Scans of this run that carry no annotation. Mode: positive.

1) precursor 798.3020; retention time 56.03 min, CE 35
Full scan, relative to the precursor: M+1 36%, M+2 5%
[780.341,100%]; [651.371,88%]; [669.364,61%]; [594.298,18%]; [576.360,18%]; [652.359,13%]; [762.431,12%]; [781.403,12%]; [723.387,11%]; [670.366,9%]; [566.309,9%]; [259.160,6%]; [705.332,5%]; [634.394,5%]; [577.337,5%]; [633.361,4%]; [582.433,4%]; [548.416,4%]; [507.382,3%]; [343.238,3%]

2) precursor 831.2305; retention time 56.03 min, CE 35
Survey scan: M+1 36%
[271.059,100%]; [519.192,95%]; [813.448,22%]; [583.322,15%]; [812.574,12%]; [683.370,10%]; [433.141,10%]; [701.228,9%]; [795.307,6%]; [565.263,5%]; [794.422,5%]; [547.268,5%]; [745.196,4%]; [367.242,4%]; [777.195,3%]

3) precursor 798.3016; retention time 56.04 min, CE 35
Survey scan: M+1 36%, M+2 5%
[651.390,100%]; [780.381,97%]; [669.395,59%]; [594.365,17%]; [576.339,15%]; [762.416,14%]; [723.324,10%]; [566.383,9%]; [633.343,5%]; [548.334,5%]; [705.431,5%]; [634.521,5%]; [491.325,4%]; [582.420,4%]; [525.249,4%]; [489.379,3%]; [507.342,3%]; [577.426,3%]

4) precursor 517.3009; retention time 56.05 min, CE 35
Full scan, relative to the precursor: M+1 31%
[388.351,100%]; [500.349,15%]; [499.393,7%]; [356.400,4%]; [371.299,3%]

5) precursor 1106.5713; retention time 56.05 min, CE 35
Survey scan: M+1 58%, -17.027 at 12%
[1030.670,100%]; [976.896,93%]; [1088.465,82%]; [1045.832,57%]; [816.110,57%]; [831.587,57%]; [763.625,56%]; [539.362,55%]; [1035.518,50%]; [1010.432,48%]

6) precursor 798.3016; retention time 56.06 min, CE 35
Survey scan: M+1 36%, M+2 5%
[780.393,100%]; [651.371,90%]; [669.345,63%]; [594.317,17%]; [576.328,15%]; [762.423,13%]; [723.334,12%]; [781.466,11%]; [652.438,10%]; [566.400,8%]; [670.440,8%]; [259.138,7%]; [634.440,5%]; [705.417,5%]; [577.292,5%]; [343.277,4%]; [633.420,4%]; [507.440,4%]; [489.342,3%]

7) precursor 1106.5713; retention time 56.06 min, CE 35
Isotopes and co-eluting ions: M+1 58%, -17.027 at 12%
[1082.971,100%]; [1054.840,94%]; [1089.514,86%]; [1077.397,82%]; [477.442,69%]; [1079.905,59%]; [960.672,49%]; [973.058,35%]; [971.800,34%]; [825.347,27%]; [978.271,24%]; [876.552,17%]; [776.308,13%]; [457.481,11%]

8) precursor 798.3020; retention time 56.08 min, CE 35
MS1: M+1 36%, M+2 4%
[780.350,100%]; [651.385,98%]; [669.345,56%]; [576.306,19%]; [594.373,18%]; [762.412,16%]; [723.414,10%]; [566.361,9%]; [259.231,6%]; [548.291,5%]; [705.346,5%]; [489.383,5%]; [343.135,4%]; [577.394,4%]; [634.441,4%]; [633.487,4%]; [507.423,4%]; [506.278,3%]

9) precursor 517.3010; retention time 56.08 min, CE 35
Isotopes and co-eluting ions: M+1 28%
[388.351,100%]; [500.384,15%]; [499.386,6%]; [356.322,4%]; [371.449,3%]

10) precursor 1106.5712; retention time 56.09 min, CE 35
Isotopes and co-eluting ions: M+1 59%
[1021.355,100%]; [1040.964,76%]; [718.470,43%]; [1058.417,37%]; [945.371,37%]; [977.783,32%]; [1088.133,30%]; [1041.586,26%]; [1077.061,23%]; [1060.327,20%]

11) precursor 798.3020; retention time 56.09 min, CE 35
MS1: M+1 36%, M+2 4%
[780.360,100%]; [651.397,93%]; [669.339,66%]; [594.321,19%]; [576.336,17%]; [652.365,16%]; [781.401,16%]; [762.417,13%]; [670.353,13%]; [723.303,12%]; [566.343,9%]; [577.347,7%]; [259.317,7%]; [705.367,6%]; [489.382,4%]; [507.341,4%]; [634.515,4%]; [633.491,4%]; [343.266,4%]; [491.414,3%]

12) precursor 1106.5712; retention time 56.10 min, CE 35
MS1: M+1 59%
[1016.562,100%]; [1079.483,85%]; [952.659,56%]; [739.327,46%]; [447.901,45%]; [1077.607,44%]; [732.542,43%]; [855.440,42%]; [661.261,39%]; [1059.730,36%]; [689.474,34%]; [489.474,33%]; [978.177,24%]; [1057.196,17%]; [1074.360,17%]; [951.651,14%]; [1042.581,14%]; [720.716,9%]; [984.322,9%]

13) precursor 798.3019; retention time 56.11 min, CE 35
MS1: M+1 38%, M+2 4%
[651.357,100%]; [780.411,94%]; [669.481,58%]; [594.276,19%]; [576.327,19%]; [762.422,14%]; [723.448,13%]; [566.412,10%]; [779.771,10%]; [705.355,5%]; [507.349,5%]; [668.796,5%]; [489.299,5%]; [548.426,5%]; [582.437,5%]; [343.154,4%]; [633.379,4%]; [634.347,4%]; [453.320,4%]; [577.222,3%]

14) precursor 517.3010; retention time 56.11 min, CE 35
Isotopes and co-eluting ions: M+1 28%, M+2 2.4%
[388.377,100%]; [500.491,15%]; [499.372,6%]; [356.331,4%]; [371.453,4%]

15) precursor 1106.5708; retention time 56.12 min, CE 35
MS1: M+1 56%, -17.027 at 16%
[1024.996,100%]; [1042.209,60%]; [909.094,41%]; [1030.089,34%]; [1088.175,29%]; [1076.624,15%]; [746.855,14%]; [792.477,13%]; [630.448,12%]; [956.714,9%]; [734.617,7%]; [1014.335,6%]

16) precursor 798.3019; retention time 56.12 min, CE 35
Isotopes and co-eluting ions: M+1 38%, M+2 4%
[780.394,100%]; [651.390,91%]; [669.336,65%]; [594.282,19%]; [781.352,18%]; [576.349,17%]; [652.407,17%]; [762.430,12%]; [723.371,12%]; [670.448,11%]; [566.356,9%]; [259.249,6%]; [634.343,6%]; [705.373,5%]; [577.333,5%]; [633.419,5%]; [491.353,4%]; [507.395,4%]; [548.302,4%]; [724.458,3%]; [595.431,3%]; [343.285,3%]

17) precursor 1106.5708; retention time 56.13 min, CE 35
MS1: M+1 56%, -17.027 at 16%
[997.546,100%]; [1033.529,87%]; [1089.537,23%]; [1049.570,21%]; [735.366,20%]; [799.907,19%]; [1063.435,18%]; [776.497,16%]; [976.412,14%]; [1075.825,10%]; [1046.702,10%]; [654.913,9%]; [502.379,8%]; [1074.219,8%]

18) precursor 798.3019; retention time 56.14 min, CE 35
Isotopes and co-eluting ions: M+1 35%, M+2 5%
[651.398,100%]; [780.519,98%]; [669.407,66%]; [594.343,18%]; [576.320,17%]; [762.524,15%]; [723.404,11%]; [779.779,8%]; [566.346,6%]; [634.515,6%]; [259.255,5%]; [705.510,5%]; [548.401,5%]; [633.489,5%]; [343.256,5%]; [582.395,4%]; [489.284,4%]; [577.434,3%]; [507.447,3%]

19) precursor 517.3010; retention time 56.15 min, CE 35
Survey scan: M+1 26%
[388.367,100%]; [500.402,14%]; [499.352,6%]; [371.365,4%]; [356.335,4%]

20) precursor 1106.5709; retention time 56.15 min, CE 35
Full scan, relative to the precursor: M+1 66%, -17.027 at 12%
[968.645,100%]; [992.635,68%]; [1084.598,53%]; [687.296,48%]; [927.241,33%]; [1042.876,23%]; [1076.561,22%]; [799.521,22%]; [557.297,17%]; [420.025,11%]

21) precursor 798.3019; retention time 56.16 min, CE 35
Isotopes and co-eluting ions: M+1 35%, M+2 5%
[780.393,100%]; [651.398,98%]; [669.367,69%]; [652.383,26%]; [781.447,25%]; [594.343,21%]; [576.338,17%]; [723.402,15%]; [670.482,14%]; [762.397,12%]; [566.320,9%]; [259.285,8%]; [577.343,8%]; [705.347,6%]; [634.459,6%]; [633.516,4%]; [595.282,4%]; [548.343,4%]; [763.459,4%]; [507.340,4%]; [724.471,3%]; [489.302,3%]; [343.336,3%]

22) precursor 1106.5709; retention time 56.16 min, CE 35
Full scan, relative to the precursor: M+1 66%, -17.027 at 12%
[824.924,100%]; [868.932,95%]; [1088.890,87%]; [927.281,85%]; [925.507,63%]; [849.406,46%]; [843.915,43%]

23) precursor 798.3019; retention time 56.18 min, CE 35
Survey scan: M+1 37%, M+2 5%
[780.358,100%]; [651.395,87%]; [669.319,58%]; [594.280,16%]; [576.320,15%]; [762.506,12%]; [723.468,11%]; [566.426,9%]; [259.249,6%]; [577.282,5%]; [634.463,5%]; [343.267,4%]; [705.428,4%]; [489.260,3%]; [548.351,3%]; [507.302,3%]

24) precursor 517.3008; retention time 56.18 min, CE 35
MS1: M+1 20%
[388.367,100%]; [500.412,15%]; [499.414,7%]; [356.395,5%]; [371.456,4%]

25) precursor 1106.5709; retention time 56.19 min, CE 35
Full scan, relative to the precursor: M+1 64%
[1088.341,100%]; [985.432,90%]; [1058.610,60%]; [1045.181,52%]; [1021.692,47%]; [1087.598,31%]; [773.958,25%]; [769.127,22%]; [747.996,19%]; [1060.781,18%]; [1012.021,15%]; [841.759,14%]

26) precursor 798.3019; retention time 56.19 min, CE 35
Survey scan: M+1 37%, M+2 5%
[780.386,100%]; [651.420,96%]; [669.346,70%]; [781.391,32%]; [652.410,29%]; [594.277,21%]; [576.338,18%]; [670.395,18%]; [723.252,12%]; [762.374,11%]; [577.391,10%]; [566.339,9%]; [259.206,8%]; [634.402,6%]; [507.298,5%]; [705.401,5%]; [595.364,5%]; [548.411,5%]; [633.462,5%]; [724.513,4%]; [763.412,4%]; [343.288,4%]; [549.404,3%]; [567.327,3%]; [491.381,3%]

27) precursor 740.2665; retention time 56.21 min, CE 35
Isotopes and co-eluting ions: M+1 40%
[722.335,100%]; [611.359,49%]; [593.417,44%]; [341.159,18%]; [665.345,8%]; [433.306,6%]; [704.386,5%]; [575.457,4%]; [647.325,3%]

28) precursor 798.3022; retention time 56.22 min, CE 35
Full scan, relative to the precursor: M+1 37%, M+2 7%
[780.305,100%]; [651.381,99%]; [669.353,66%]; [576.335,20%]; [594.339,17%]; [762.470,15%]; [566.359,12%]; [723.448,10%]; [259.284,5%]; [489.376,5%]; [705.384,5%]; [548.354,5%]; [633.495,5%]; [343.349,4%]; [634.482,4%]; [577.383,4%]; [507.294,4%]

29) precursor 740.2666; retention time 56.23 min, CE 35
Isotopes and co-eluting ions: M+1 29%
[722.367,100%]; [593.381,43%]; [611.306,40%]; [665.324,10%]; [341.302,10%]; [721.758,9%]; [433.313,9%]; [575.400,7%]; [704.512,5%]; [647.315,4%]; [557.231,3%]; [508.168,3%]

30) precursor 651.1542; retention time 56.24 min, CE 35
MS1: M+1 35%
[271.122,100%]; [519.275,58%]; [433.218,6%]; [632.371,3%]; [565.328,3%]

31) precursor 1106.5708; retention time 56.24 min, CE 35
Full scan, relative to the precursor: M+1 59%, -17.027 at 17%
[622.292,100%]; [981.471,94%]; [1069.752,72%]; [985.927,70%]; [911.558,61%]; [848.086,59%]; [721.481,57%]; [961.025,47%]; [1076.505,40%]; [815.402,31%]; [1073.176,21%]

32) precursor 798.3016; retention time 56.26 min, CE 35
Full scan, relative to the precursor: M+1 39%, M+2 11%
[651.343,100%]; [780.449,88%]; [669.546,46%]; [779.707,19%]; [576.365,19%]; [594.328,18%]; [762.560,17%]; [668.858,14%]; [723.328,13%]; [566.414,11%]; [705.427,7%]; [259.245,7%]; [343.301,7%]; [633.454,6%]; [634.387,6%]; [548.488,5%]; [507.433,5%]; [577.305,4%]; [489.215,4%]

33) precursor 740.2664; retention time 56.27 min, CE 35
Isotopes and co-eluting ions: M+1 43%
[722.434,100%]; [593.376,23%]; [611.395,23%]; [575.429,11%]; [665.462,8%]; [433.357,7%]; [341.312,6%]; [704.450,4%]; [557.392,3%]; [308.164,3%]; [647.351,3%]

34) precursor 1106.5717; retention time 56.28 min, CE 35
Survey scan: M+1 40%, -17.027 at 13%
[644.213,100%]; [1044.715,75%]; [1089.197,59%]; [877.636,58%]; [698.680,58%]; [693.020,51%]; [1088.467,51%]; [522.330,26%]; [445.704,21%]

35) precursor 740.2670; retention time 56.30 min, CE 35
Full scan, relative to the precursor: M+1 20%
[722.314,100%]; [593.313,32%]; [611.470,21%]; [575.387,14%]; [557.398,8%]; [433.398,7%]; [704.497,6%]; [647.376,6%]; [665.327,6%]; [308.174,5%]; [341.287,5%]; [610.736,4%]

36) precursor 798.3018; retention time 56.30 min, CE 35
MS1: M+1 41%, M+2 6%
[651.394,100%]; [780.418,88%]; [669.406,59%]; [594.304,19%]; [576.363,18%]; [779.568,15%]; [723.340,12%]; [762.473,12%]; [566.432,10%]; [705.433,9%]; [668.211,9%]; [548.393,7%]; [507.354,5%]; [634.474,5%]; [259.206,5%]; [577.316,5%]; [650.350,4%]; [343.214,4%]; [633.230,4%]; [489.363,4%]; [491.386,3%]

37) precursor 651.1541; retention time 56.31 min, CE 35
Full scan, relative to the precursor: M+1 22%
[271.098,100%]; [519.264,60%]; [565.176,7%]; [433.188,6%]; [475.175,4%]; [632.350,3%]

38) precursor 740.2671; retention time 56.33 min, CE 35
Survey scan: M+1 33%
[722.450,100%]; [593.333,40%]; [611.454,24%]; [575.371,22%]; [433.284,12%]; [557.213,11%]; [721.742,9%]; [704.427,9%]; [647.426,7%]; [308.214,6%]; [490.307,6%]; [665.562,5%]; [497.342,4%]; [610.705,4%]; [341.386,3%]; [508.209,3%]

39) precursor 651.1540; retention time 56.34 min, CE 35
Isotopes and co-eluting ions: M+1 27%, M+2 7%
[271.130,100%]; [519.245,66%]; [433.256,6%]; [565.262,5%]; [475.243,4%]

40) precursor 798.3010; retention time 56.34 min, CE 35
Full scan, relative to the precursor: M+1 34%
[651.380,100%]; [780.490,70%]; [669.339,45%]; [576.410,14%]; [779.597,11%]; [594.264,10%]; [723.417,9%]; [668.313,9%]; [566.311,8%]; [762.508,7%]; [259.053,6%]; [489.239,5%]; [506.411,4%]; [633.174,4%]; [525.270,4%]; [577.342,3%]; [634.438,3%]; [705.528,3%]; [507.440,3%]; [343.290,3%]

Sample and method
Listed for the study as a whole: Petroselinum crispum, blank sample
Mass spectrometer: LTQ-FT (Thermo Fisher Scientific)
Sample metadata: organism: Petroselinum crispum; cultivar: Paramount; treatment: cultivation shelf grown; tissue: root
Title: LC-MS analysis of parsley
